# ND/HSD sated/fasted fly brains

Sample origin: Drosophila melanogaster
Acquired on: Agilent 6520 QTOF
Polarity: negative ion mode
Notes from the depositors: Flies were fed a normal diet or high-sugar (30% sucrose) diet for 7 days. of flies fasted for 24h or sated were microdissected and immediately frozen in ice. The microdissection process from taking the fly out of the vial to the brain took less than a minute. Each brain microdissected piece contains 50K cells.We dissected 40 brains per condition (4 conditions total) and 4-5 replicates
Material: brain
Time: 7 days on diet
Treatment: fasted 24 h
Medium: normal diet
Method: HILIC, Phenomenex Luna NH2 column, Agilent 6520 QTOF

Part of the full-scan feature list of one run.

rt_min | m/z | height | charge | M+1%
26.69 | 176.936 | 1.0e3 | - | -
26.69 | 252.924 | 9.7e2 | - | -
26.69 | 1062.018 | 7.5e2 | - | -
26.71 | 199.001 | 1.2e3 | - | -
26.71 | 478.837 | 7.6e2 | - | -
26.72 | 413.861 | 1.6e3 | - | -
26.72 | 254.905 | 1.5e3 | - | -
26.72 | 332.896 | 7.1e2 | - | -
26.74 | 501.842 | 1.3e3 | - | -
26.74 | 374.857 | 1.3e3 | - | -
26.74 | 358.884 | 1.2e3 | - | -
26.76 | 214.915 | 1.9e3 | - | -
26.76 | 1030.011 | 1.2e3 | - | -
26.76 | 285.048 | 9.9e2 | - | -
26.76 | 684.791 | 6.9e2 | 1 | 55
26.77 | 708.775 | 6.7e2 | - | -
26.77 | 698.755 | 6.6e2 | - | -
26.77 | 561.817 | 6.6e2 | - | -
26.77 | 390.870 | 6.5e2 | - | -
26.79 | 455.838 | 1.2e3 | - | -
26.79 | 554.811 | 8.1e2 | - | -
26.79 | 330.845 | 8.0e2 | - | -
26.81 | 196.904 | 1.3e3 | - | -
26.81 | 313.902 | 8.5e2 | - | -
26.81 | 786.759 | 6.5e2 | - | -
26.82 | 137.937 | 1.7e3 | - | -
26.82 | 122.034 | 1.6e3 | - | -
26.82 | 155.061 | 1.1e3 | - | -
26.82 | 537.802 | 9.6e2 | - | -
26.82 | 551.812 | 7.6e2 | - | -
26.82 | 597.816 | 6.7e2 | - | -
26.84 | 196.908 | 1.2e3 | - | -
26.84 | 864.740 | 8.2e2 | - | -
26.86 | 176.932 | 1.2e3 | - | -
26.86 | 253.020 | 8.9e2 | - | -
26.86 | 312.981 | 8.3e2 | - | -
26.87 | 458.830 | 2.0e3 | - | -
26.87 | 551.819 | 7.9e2 | - | -
26.87 | 337.063 | 7.7e2 | - | -
26.89 | 186.976 | 1.4e3 | - | -
26.89 | 431.834 | 1.1e3 | - | -
26.89 | 252.925 | 8.5e2 | - | -
26.89 | 742.758 | 6.4e2 | - | -
26.91 | 372.865 | 1.6e3 | - | -
26.91 | 760.767 | 1.4e3 | - | -
26.91 | 381.906 | 6.5e2 | - | -
26.92 | 415.874 | 2.1e3 | - | -
26.92 | 399.863 | 1.3e3 | - | -
26.92 | 639.783 | 1.3e3 | - | -
26.92 | 374.854 | 1.2e3 | 1 | 32
26.92 | 59.016 | 7.2e2 | - | -
26.94 | 354.957 | 1.8e3 | - | -
26.94 | 358.881 | 1.1e3 | - | -
26.94 | 521.853 | 7.0e2 | - | -
26.94 | 254.951 | 6.9e2 | - | -
26.94 | 555.815 | 6.5e2 | - | -
26.96 | 663.790 | 1.1e3 | 2 | 60
26.96 | 761.767 | 7.9e2 | - | -
26.96 | 330.844 | 6.9e2 | - | -
26.97 | 560.807 | 1.4e3 | 1 | 35
26.97 | 364.890 | 1.2e3 | - | -
26.97 | 663.780 | 9.7e2 | - | -
26.97 | 699.796 | 9.2e2 | - | -
26.97 | 212.912 | 8.7e2 | - | -
26.97 | 330.848 | 8.1e2 | - | -
26.97 | 317.895 | 7.0e2 | - | -
26.97 | 168.963 | 6.5e2 | - | -
26.99 | 186.974 | 1.6e3 | - | -
26.99 | 700.798 | 1.3e3 | 1 | 57
26.99 | 196.904 | 1.3e3 | - | -
26.99 | 330.913 | 1.2e3 | - | -
26.99 | 314.895 | 1.2e3 | - | -
26.99 | 285.049 | 1.1e3 | - | -
26.99 | 114.927 | 9.4e2 | - | -
26.99 | 538.809 | 7.0e2 | - | -
26.99 | 134.972 | 6.8e2 | - | -
27.01 | 655.794 | 1.3e3 | - | -
27.01 | 478.837 | 7.9e2 | - | -
27.01 | 96.970 | 6.6e2 | - | -
27.02 | 657.792 | 1.5e3 | - | -
27.02 | 199.002 | 1.2e3 | - | -
27.02 | 595.804 | 1.0e3 | - | -
27.02 | 287.914 | 8.1e2 | - | -
27.02 | 343.997 | 7.5e2 | - | -
27.04 | 272.886 | 1.0e3 | - | -
27.04 | 544.850 | 8.0e2 | - | -
27.04 | 623.822 | 7.6e2 | 1 | 65
27.06 | 226.012 | 1.5e3 | - | -
27.06 | 502.836 | 1.1e3 | - | -
27.06 | 621.824 | 9.5e2 | - | -
27.06 | 358.877 | 9.3e2 | - | -
27.06 | 381.903 | 7.0e2 | - | -
27.06 | 293.171 | 6.4e2 | - | -
27.07 | 413.876 | 1.8e3 | - | -
27.07 | 455.835 | 1.6e3 | - | -
27.07 | 225.512 | 1.6e3 | - | -
27.07 | 235.183 | 1.3e3 | - | -
27.07 | 432.831 | 8.2e2 | - | -
27.07 | 317.891 | 7.5e2 | - | -
27.07 | 362.898 | 6.7e2 | - | -
27.07 | 708.783 | 6.5e2 | - | -
27.09 | 499.842 | 1.8e3 | - | -
27.09 | 442.870 | 1.5e3 | - | -
27.09 | 554.816 | 1.2e3 | - | -
27.09 | 312.985 | 8.9e2 | - | -
27.09 | 356.991 | 8.0e2 | - | -
27.09 | 672.759 | 7.0e2 | - | -
27.11 | 520.847 | 1.9e3 | 1 | 34
27.11 | 682.790 | 1.7e3 | 1 | 57
27.11 | 543.854 | 7.6e2 | - | -
27.12 | 416.273 | 8.8e2 | - | -
27.12 | 581.813 | 7.0e2 | - | -
27.14 | 399.870 | 1.5e3 | - | -
27.14 | 622.823 | 1.4e3 | - | -
27.14 | 354.865 | 1.3e3 | - | -
27.14 | 681.794 | 1.0e3 | - | -
27.14 | 431.842 | 8.4e2 | - | -
27.16 | 502.839 | 1.2e3 | - | -
27.16 | 621.826 | 9.7e2 | - | -
27.16 | 637.788 | 8.8e2 | - | -
27.16 | 478.847 | 7.6e2 | - | -
27.17 | 533.823 | 1.8e3 | - | -
27.17 | 520.857 | 1.8e3 | - | -
27.17 | 291.100 | 1.2e3 | - | -
27.17 | 416.283 | 9.5e2 | 1 | 45
27.17 | 716.762 | 7.9e2 | - | -
27.17 | 761.771 | 6.7e2 | - | -
27.19 | 442.879 | 1.8e3 | - | -
27.19 | 455.843 | 1.8e3 | - | -
27.19 | 416.882 | 1.5e3 | - | -
27.19 | 339.909 | 1.3e3 | - | -
27.21 | 537.815 | 8.3e2 | - | -
27.21 | 561.826 | 6.7e2 | - | -
27.22 | 552.828 | 2.1e3 | - | -
27.22 | 682.799 | 1.6e3 | - | -
27.22 | 604.815 | 6.5e2 | - | -
27.24 | 624.829 | 6.4e2 | - | -
27.26 | 734.772 | 7.4e2 | - | -
27.27 | 430.836 | 1.9e3 | - | -
27.27 | 354.955 | 1.5e3 | - | -
27.27 | 372.868 | 1.3e3 | - | -
27.27 | 330.913 | 1.1e3 | - | -
27.27 | 138.936 | 1.1e3 | - | -
27.27 | 657.793 | 1.1e3 | - | -
27.27 | 199.001 | 9.1e2 | - | -
27.27 | 658.791 | 9.0e2 | - | -
27.27 | 559.810 | 7.7e2 | - | -
27.27 | 544.849 | 6.6e2 | - | -
27.29 | 520.848 | 1.8e3 | 1 | 33
27.29 | 196.906 | 1.5e3 | - | -
27.29 | 354.858 | 1.3e3 | - | -
27.29 | 285.050 | 1.2e3 | - | -
27.29 | 314.527 | 1.1e3 | - | -
27.29 | 122.034 | 1.1e3 | - | -
27.29 | 272.880 | 8.6e2 | - | -
27.29 | 381.905 | 7.5e2 | - | -
27.31 | 553.819 | 1.3e3 | - | -
27.31 | 312.987 | 8.4e2 | - | -
27.32 | 314.903 | 1.2e3 | - | -
27.32 | 208.071 | 1.2e3 | - | -
27.32 | 560.808 | 1.1e3 | - | -
27.32 | 505.319 | 9.1e2 | - | -
27.32 | 276.930 | 8.8e2 | - | -
27.32 | 914.394 | 7.5e2 | 3 | 103
27.32 | 684.786 | 6.8e2 | - | -
27.34 | 281.250 | 1.6e3 | - | -
27.34 | 209.933 | 9.8e2 | - | -
27.34 | 256.235 | 6.9e2 | - | -
27.36 | 166.024 | 1.5e3 | - | -
27.36 | 442.870 | 1.4e3 | - | -
27.36 | 374.859 | 8.2e2 | - | -
27.37 | 186.974 | 1.6e3 | - | -
27.37 | 416.270 | 1.0e3 | - | -
27.37 | 317.891 | 9.6e2 | - | -
27.37 | 693.451 | 9.1e2 | 1 | 56
27.37 | 849.405 | 8.4e2 | 1 | 63
27.39 | 196.903 | 1.3e3 | - | -
27.39 | 933.074 | 1.0e3 | 3 | 102
27.39 | 825.407 | 8.5e2 | 1 | 57
27.39 | 431.832 | 7.0e2 | - | -
27.39 | 177.040 | 6.7e2 | - | -
27.41 | 929.395 | 1.2e3 | 1 | 82
27.41 | 774.442 | 9.8e2 | - | -
27.41 | 630.795 | 6.7e2 | - | -
27.42 | 371.868 | 1.3e3 | - | -
27.42 | 669.452 | 9.0e2 | - | -
27.42 | 198.953 | 7.3e2 | - | -
27.42 | 670.452 | 6.7e2 | - | -
27.42 | 1034.987 | 6.6e2 | - | -
27.42 | 265.148 | 6.5e2 | - | -
27.42 | 597.815 | 6.4e2 | - | -
27.44 | 413.824 | 1.7e3 | - | -
27.44 | 413.875 | 1.7e3 | - | -
27.44 | 319.889 | 8.1e2 | - | -
27.44 | 1009.391 | 6.8e2 | - | -
27.44 | 749.441 | 6.4e2 | - | -
27.46 | 827.418 | 1.6e3 | 1 | 43
27.46 | 933.419 | 1.4e3 | 3 | 95
27.46 | 260.921 | 1.3e3 | - | -
27.46 | 931.412 | 1.2e3 | 1 | 58
27.46 | 253.020 | 8.6e2 | - | -
27.46 | 285.094 | 8.4e2 | - | -
27.46 | 683.789 | 8.2e2 | - | -
27.46 | 432.834 | 6.9e2 | - | -
27.47 | 671.465 | 1.9e3 | 1 | 43
27.47 | 775.456 | 1.7e3 | 1 | 38
27.47 | 372.866 | 1.1e3 | - | -
27.47 | 293.176 | 8.8e2 | - | -
27.47 | 613.785 | 7.0e2 | - | -
27.49 | 829.431 | 1.3e3 | 1 | 58
27.49 | 644.503 | 1.2e3 | - | -
27.49 | 502.835 | 1.1e3 | - | -
27.49 | 168.963 | 8.6e2 | - | -
27.51 | 855.452 | 1.9e3 | 1 | 55
27.52 | 416.873 | 1.6e3 | - | -
27.52 | 596.819 | 1.4e3 | - | -
27.52 | 673.481 | 1.3e3 | 1 | 40
27.52 | 285.048 | 1.0e3 | - | -
27.52 | 700.799 | 1.0e3 | - | -
27.52 | 543.849 | 9.0e2 | - | -
27.52 | 777.473 | 8.4e2 | 1 | 70
27.52 | 544.845 | 7.8e2 | - | -
27.52 | 614.782 | 6.6e2 | - | -
27.52 | 581.810 | 6.5e2 | - | -
27.52 | 690.766 | 6.4e2 | - | -
27.54 | 475.298 | 1.6e3 | - | -
27.54 | 499.843 | 1.5e3 | - | -
27.54 | 682.790 | 1.3e3 | - | -
27.54 | 254.907 | 1.1e3 | - | -
27.54 | 213.013 | 1.0e3 | - | -
27.56 | 631.255 | 1.8e3 | 1 | 42
27.56 | 354.853 | 1.0e3 | 1 | 35
27.56 | 476.300 | 8.4e2 | - | -
27.57 | 283.265 | 2.0e3 | - | -
27.57 | 478.837 | 8.5e2 | - | -
27.57 | 233.044 | 7.2e2 | - | -
27.59 | 851.424 | 6.8e2 | - | -
27.61 | 379.908 | 1.1e3 | - | -
27.61 | 537.807 | 1.0e3 | - | -
27.61 | 356.994 | 9.8e2 | - | -
27.61 | 374.854 | 8.8e2 | - | -
27.61 | 553.272 | 7.1e2 | - | -
27.62 | 235.181 | 1.3e3 | - | -
27.62 | 604.810 | 7.5e2 | - | -
27.62 | 134.972 | 7.3e2 | - | -
27.64 | 490.803 | 1.5e3 | - | -
27.64 | 734.770 | 9.5e2 | - | -
27.64 | 150.939 | 8.9e2 | - | -
27.64 | 337.063 | 7.7e2 | - | -
27.64 | 630.794 | 7.6e2 | - | -
27.64 | 728.561 | 6.5e2 | 1 | 46
27.66 | 700.798 | 1.0e3 | - | -
27.66 | 166.024 | 8.6e2 | - | -
27.66 | 804.772 | 6.4e2 | - | -
27.67 | 595.794 | 9.2e2 | - | -
27.67 | 314.902 | 9.1e2 | - | -
27.67 | 212.917 | 7.4e2 | - | -
27.67 | 598.825 | 6.6e2 | - | -
27.69 | 366.887 | 7.1e2 | - | -
27.69 | 293.180 | 6.4e2 | - | -
27.71 | 477.840 | 1.7e3 | - | -
27.71 | 432.830 | 7.6e2 | - | -
27.71 | 176.929 | 6.9e2 | - | -
27.71 | 581.816 | 6.7e2 | - | -
27.72 | 291.086 | 1.3e3 | - | -
27.72 | 225.512 | 8.6e2 | - | -
27.72 | 459.828 | 6.9e2 | - | -
27.72 | 312.984 | 6.4e2 | - | -
27.74 | 354.956 | 8.2e2 | - | -
27.74 | 332.906 | 6.6e2 | - | -
27.75 | 596.815 | 1.2e3 | - | -
27.75 | 174.062 | 6.8e2 | - | -
27.75 | 381.904 | 6.5e2 | - | -
27.77 | 138.938 | 8.3e2 | - | -
27.77 | 551.815 | 7.2e2 | - | -
27.77 | 319.885 | 6.7e2 | - | -
27.79 | 550.767 | 6.7e2 | - | -
27.79 | 1031.990 | 6.7e2 | - | -
27.79 | 152.932 | 6.5e2 | - | -
27.80 | 314.905 | 1.1e3 | - | -
27.82 | 554.816 | 1.0e3 | - | -
27.84 | 247.047 | 6.7e2 | - | -
27.87 | 516.805 | 9.4e2 | - | -
27.89 | 225.513 | 6.8e2 | - | -
27.89 | 724.491 | 6.6e2 | - | -
27.90 | 400.862 | 6.8e2 | - | -
27.92 | 166.022 | 9.5e2 | - | -
27.94 | 413.874 | 1.5e3 | - | -
27.94 | 134.973 | 6.9e2 | - | -
27.95 | 171.140 | 8.4e2 | - | -
28.00 | 596.808 | 1.0e3 | - | -
28.04 | 285.049 | 1.1e3 | - | -
28.04 | 697.467 | 7.8e2 | - | -
28.04 | 797.454 | 7.6e2 | 1 | 81
28.05 | 638.782 | 2.0e3 | - | -
28.05 | 132.936 | 1.8e3 | - | -
28.05 | 311.906 | 1.5e3 | - | -
28.05 | 537.802 | 1.0e3 | - | -
28.05 | 177.041 | 1.0e3 | - | -
28.07 | 723.481 | 1.9e3 | 1 | 72
28.07 | 330.914 | 1.3e3 | - | -
28.07 | 314.900 | 1.2e3 | - | -
28.07 | 122.032 | 1.1e3 | - | -
28.07 | 287.912 | 1.1e3 | - | -
28.07 | 285.098 | 1.0e3 | - | -
28.07 | 637.784 | 1.0e3 | - | -
28.07 | 174.059 | 1.0e3 | - | -
28.07 | 366.886 | 6.7e2 | - | -
28.07 | 701.798 | 6.5e2 | 1 | 63
28.09 | 214.915 | 1.6e3 | - | -
28.09 | 138.936 | 1.0e3 | - | -
28.09 | 354.855 | 9.8e2 | - | -
28.09 | 811.467 | 9.4e2 | - | -
28.10 | 710.474 | 1.6e3 | 2 | 83
28.10 | 196.906 | 1.3e3 | - | -
28.10 | 596.815 | 1.2e3 | - | -
28.10 | 595.783 | 1.1e3 | - | -
28.10 | 209.934 | 8.3e2 | - | -
28.10 | 270.934 | 7.3e2 | - | -
28.10 | 77.040 | 7.3e2 | - | -
28.12 | 413.858 | 1.6e3 | - | -
28.12 | 259.920 | 1.6e3 | - | -
28.12 | 150.936 | 1.4e3 | - | -
28.12 | 193.055 | 8.7e2 | - | -
28.12 | 98.952 | 8.4e2 | - | -
28.12 | 337.058 | 7.2e2 | - | -
28.12 | 152.930 | 7.2e2 | - | -
28.12 | 672.753 | 6.8e2 | - | -
28.12 | 120.037 | 6.5e2 | - | -
28.14 | 723.981 | 1.7e3 | 1 | 52
28.14 | 122.035 | 6.8e2 | - | -
28.14 | 544.840 | 6.7e2 | - | -
28.15 | 533.812 | 1.9e3 | - | -
28.15 | 214.913 | 1.8e3 | - | -
28.15 | 612.786 | 1.5e3 | 1 | 52
28.15 | 356.993 | 1.1e3 | - | -
28.15 | 353.858 | 1.1e3 | - | -
28.15 | 810.962 | 9.2e2 | 1 | 49
28.15 | 374.859 | 7.3e2 | - | -
28.17 | 114.926 | 1.2e3 | - | -
28.17 | 364.890 | 1.2e3 | 1 | 27
28.17 | 275.880 | 9.0e2 | - | -
28.17 | 253.022 | 8.3e2 | - | -
28.19 | 594.777 | 2.0e3 | - | -
28.19 | 212.914 | 9.0e2 | - | -
28.19 | 551.816 | 6.5e2 | - | -
28.20 | 937.481 | 8.8e2 | 1 | 52
28.20 | 537.807 | 8.0e2 | - | -
28.22 | 468.236 | 1.4e3 | - | -
28.22 | 141.017 | 7.6e2 | - | -
28.24 | 810.463 | 1.2e3 | - | -
28.24 | 400.861 | 7.0e2 | - | -
28.24 | 312.983 | 6.5e2 | - | -
28.25 | 413.823 | 1.3e3 | - | -
28.29 | 468.239 | 9.5e2 | 2 | 79
28.30 | 339.897 | 1.1e3 | 1 | 38
28.32 | 490.801 | 1.5e3 | - | -
28.32 | 658.790 | 9.4e2 | - | -
28.34 | 596.807 | 1.3e3 | - | -
28.34 | 469.246 | 9.5e2 | - | -
28.34 | 176.931 | 8.0e2 | - | -
28.34 | 254.907 | 7.0e2 | - | -
28.35 | 196.904 | 1.0e3 | - | -
28.37 | 293.176 | 8.2e2 | - | -
28.37 | 431.834 | 6.7e2 | - | -
28.39 | 658.797 | 7.2e2 | - | -
28.40 | 198.953 | 7.4e2 | - | -
28.40 | 330.985 | 6.8e2 | - | -
28.42 | 285.097 | 9.8e2 | - | -
28.42 | 543.851 | 6.4e2 | - | -
28.44 | 194.937 | 1.6e3 | - | -
28.44 | 314.904 | 1.2e3 | - | -
28.45 | 553.822 | 9.9e2 | - | -
28.45 | 734.766 | 8.2e2 | - | -
28.45 | 254.904 | 7.2e2 | - | -
28.45 | 939.491 | 6.5e2 | - | -
28.47 | 380.905 | 1.7e3 | - | -
28.47 | 630.799 | 7.4e2 | - | -
28.49 | 173.077 | 1.1e3 | - | -
28.49 | 195.034 | 6.4e2 | - | -
28.50 | 270.931 | 8.7e2 | - | -
28.50 | 581.815 | 7.2e2 | - | -
28.52 | 176.928 | 7.4e2 | - | -
28.54 | 700.798 | 9.1e2 | - | -
28.54 | 233.041 | 7.9e2 | - | -
28.54 | 254.908 | 7.3e2 | - | -
28.55 | 312.984 | 7.7e2 | - | -
28.55 | 193.054 | 7.6e2 | - | -
28.57 | 152.933 | 6.6e2 | - | -
28.57 | 209.069 | 6.4e2 | - | -
28.59 | 639.785 | 9.6e2 | - | -
28.60 | 291.085 | 8.2e2 | - | -
28.60 | 431.836 | 6.5e2 | - | -
28.62 | 734.776 | 6.5e2 | - | -
28.64 | 516.798 | 7.4e2 | - | -
28.64 | 313.910 | 6.9e2 | - | -
28.65 | 442.868 | 1.1e3 | - | -
28.65 | 275.880 | 6.7e2 | - | -
28.67 | 596.811 | 8.6e2 | - | -
28.70 | 459.830 | 7.4e2 | - | -
